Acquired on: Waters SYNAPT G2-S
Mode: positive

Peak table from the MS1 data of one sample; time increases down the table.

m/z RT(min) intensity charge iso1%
189.941 2.98 1.2e2 - -
286.892 2.98 1.0e2 - -
203.053 2.98 1.0e2 - -
132.004 2.98 1.0e2 - -
298.879 3.00 1.6e2 - -
148.018 3.00 1.3e2 - -
180.992 3.00 9.2e1 - -
136.922 3.01 2.7e2 - -
242.888 3.01 1.4e2 - -
240.885 3.01 1.4e2 - -
168.955 3.01 1.3e2 - -
281.051 3.01 1.2e2 - -
223.908 3.03 1.6e2 - -
216.100 3.05 1.4e2 - -
203.940 3.05 1.2e2 - -
141.936 3.05 1.1e2 - -
172.942 3.05 1.1e2 - -
217.861 3.06 1.5e2 - -
279.865 3.06 1.4e2 - -
172.976 3.06 1.3e2 - -
154.971 3.06 1.2e2 - -
175.131 3.08 1.5e2 - -
142.965 3.08 1.5e2 - -
270.915 3.08 1.4e2 - -
284.891 3.08 1.2e2 - -
272.930 3.08 1.2e2 - -
156.889 3.08 1.1e2 - -
150.915 3.10 1.9e2 - -
157.962 3.10 1.3e2 - -
232.910 3.10 1.2e2 - -
228.896 3.10 1.0e2 - -
132.976 3.10 9.6e1 - -
205.931 3.10 9.0e1 - -
222.114 3.13 1.9e2 - -
167.019 3.13 1.4e2 - -
268.912 3.13 1.3e2 - -
248.968 3.13 1.0e2 - -
233.077 3.14 1.3e2 - -
187.924 3.14 9.0e1 - -
336.868 3.14 8.9e1 - -
218.107 3.16 3.5e2 - -
189.944 3.16 1.4e2 - -
186.185 3.16 9.8e1 - -
153.958 3.18 1.9e2 - -
220.875 3.18 1.7e2 - -
262.862 3.18 1.1e2 - -
226.920 3.18 1.1e2 - -
212.919 3.19 1.7e2 - -
298.881 3.19 1.6e2 - -
117.960 3.19 1.3e2 - -
287.887 3.19 1.2e2 - -
124.957 3.19 9.9e1 - -
174.986 3.21 2.7e2 - -
216.941 3.21 2.1e2 - -
272.879 3.21 1.4e2 - -
209.929 3.21 1.4e2 - -
232.927 3.21 1.2e2 - -
256.898 3.21 1.1e2 - -
142.959 3.21 1.0e2 - -
212.016 3.21 1.0e2 - -
155.154 3.23 1.5e2 - -
302.903 3.23 1.5e2 - -
275.887 3.23 1.4e2 - -
134.039 3.23 1.1e2 - -
139.050 3.23 1.0e2 - -
231.900 3.24 1.5e2 - -
208.133 3.24 1.4e2 - -
244.868 3.24 1.3e2 - -
210.930 3.24 1.1e2 - -
119.086 3.24 1.1e2 - -
221.933 3.24 9.7e1 - -
206.917 3.27 1.6e2 - -
138.972 3.27 1.3e2 - -
125.964 3.27 1.0e2 - -
194.953 3.29 2.6e2 - -
220.936 3.29 1.6e2 - -
210.949 3.29 1.5e2 - -
296.845 3.29 1.4e2 - -
230.929 3.29 9.3e1 - -
286.925 3.29 9.2e1 - -
140.967 3.31 2.0e2 - -
270.917 3.31 1.7e2 - -
158.970 3.31 1.5e2 - -
230.958 3.31 1.4e2 - -
141.071 3.31 1.0e2 - -
140.963 3.32 2.2e2 - -
217.957 3.32 1.4e2 - -
290.890 3.32 1.3e2 - -
365.105 3.32 1.2e2 - -
206.927 3.32 1.1e2 - -
165.901 3.32 9.9e1 - -
286.888 3.32 9.5e1 - -
248.900 3.34 2.0e2 - -
276.894 3.34 1.2e2 - -
273.891 3.34 1.2e2 - -
281.051 3.36 1.4e2 - -
194.937 3.36 1.2e2 - -
288.924 3.36 1.1e2 - -
126.969 3.36 9.1e1 - -
286.918 3.37 1.1e2 - -
201.865 3.37 9.1e1 - -
232.942 3.39 1.3e2 - -
154.982 3.39 1.3e2 - -
247.893 3.39 1.1e2 - -
242.884 3.39 9.2e1 - -
290.075 3.39 9.2e1 - -
236.846 3.39 9.1e1 - -
164.128 3.42 3.0e2 - -
153.003 3.42 2.4e2 - -
298.879 3.42 1.8e2 - -
158.972 3.42 1.5e2 - -
157.975 3.42 1.2e2 - -
216.099 3.42 1.2e2 - -
237.907 3.42 1.1e2 - -
176.973 3.42 1.1e2 - -
180.992 3.42 1.0e2 - -
168.957 3.42 9.2e1 - -
200.973 3.44 2.0e2 - -
191.144 3.44 1.3e2 - -
148.019 3.44 1.1e2 - -
222.112 3.45 2.8e2 - -
172.152 3.45 1.5e2 - -
268.909 3.45 1.4e2 - -
196.002 3.45 1.4e2 - -
162.937 3.45 1.4e2 - -
125.107 3.45 1.3e2 - -
274.880 3.45 1.3e2 - -
259.895 3.45 1.1e2 - -
248.967 3.45 9.7e1 - -
277.876 3.45 9.1e1 - -
232.926 3.47 1.2e2 - -
137.986 3.47 9.6e1 - -
313.847 3.47 9.1e1 - -
194.908 3.47 9.0e1 - -
142.963 3.49 1.9e2 - -
269.915 3.49 1.5e2 - -
168.014 3.49 1.1e2 - -
193.906 3.49 1.1e2 - -
299.291 3.49 9.8e1 - -
334.872 3.49 9.8e1 - -
295.839 3.49 9.5e1 - -
183.194 3.49 9.4e1 - -
232.944 3.50 3.0e2 - -
225.131 3.50 1.8e2 - -
186.925 3.50 1.6e2 - -
234.935 3.52 1.8e2 - -
223.906 3.52 1.4e2 - -
272.928 3.52 1.2e2 - -
212.965 3.52 1.1e2 - -
160.964 3.52 1.1e2 - -
233.099 3.54 1.4e2 - -
119.087 3.54 1.1e2 - -
260.889 3.54 9.0e1 - -
296.903 3.57 1.3e2 - -
171.099 3.57 1.3e2 - -
136.035 3.57 1.1e2 - -
258.898 3.57 9.9e1 - -
278.905 3.57 9.0e1 - -
257.147 3.58 9.1e2 - -
234.951 3.58 2.1e2 - -
220.937 3.58 1.7e2 - -
279.865 3.58 1.6e2 - -
269.917 3.58 1.6e2 - -
297.877 3.58 1.4e2 - -
167.018 3.58 1.1e2 - -
171.014 3.58 1.1e2 - -
156.890 3.58 1.0e2 - -
112.970 3.58 9.8e1 - -
140.995 3.58 9.5e1 - -
183.097 3.58 9.3e1 - -
195.959 3.60 1.6e2 - -
295.894 3.60 9.6e1 - -
309.935 3.62 2.0e2 - -
114.091 3.62 1.6e2 - -
309.204 3.62 1.3e2 - -
108.960 3.62 9.5e1 - -
264.872 3.62 9.5e1 - -
168.955 3.63 1.4e2 - -
132.004 3.63 1.3e2 - -
256.893 3.63 1.3e2 - -
393.220 3.63 9.8e1 - -
203.052 3.63 9.8e1 - -
234.940 3.65 1.2e2 - -
141.071 3.65 9.4e1 - -
247.894 3.67 1.4e2 - -
187.924 3.67 1.4e2 - -
277.126 3.67 1.4e2 - -
296.841 3.67 1.1e2 - -
186.185 3.67 1.1e2 - -
295.838 3.67 9.2e1 - -
153.959 3.68 1.3e2 - -
144.996 3.68 1.3e2 - -
107.950 3.68 1.2e2 - -
212.962 3.68 1.2e2 - -
228.233 3.71 2.3e2 - -
142.966 3.71 1.8e2 - -
119.049 3.71 1.6e2 - -
100.076 3.71 1.4e2 - -
102.948 3.71 1.2e2 - -
288.924 3.71 1.2e2 - -
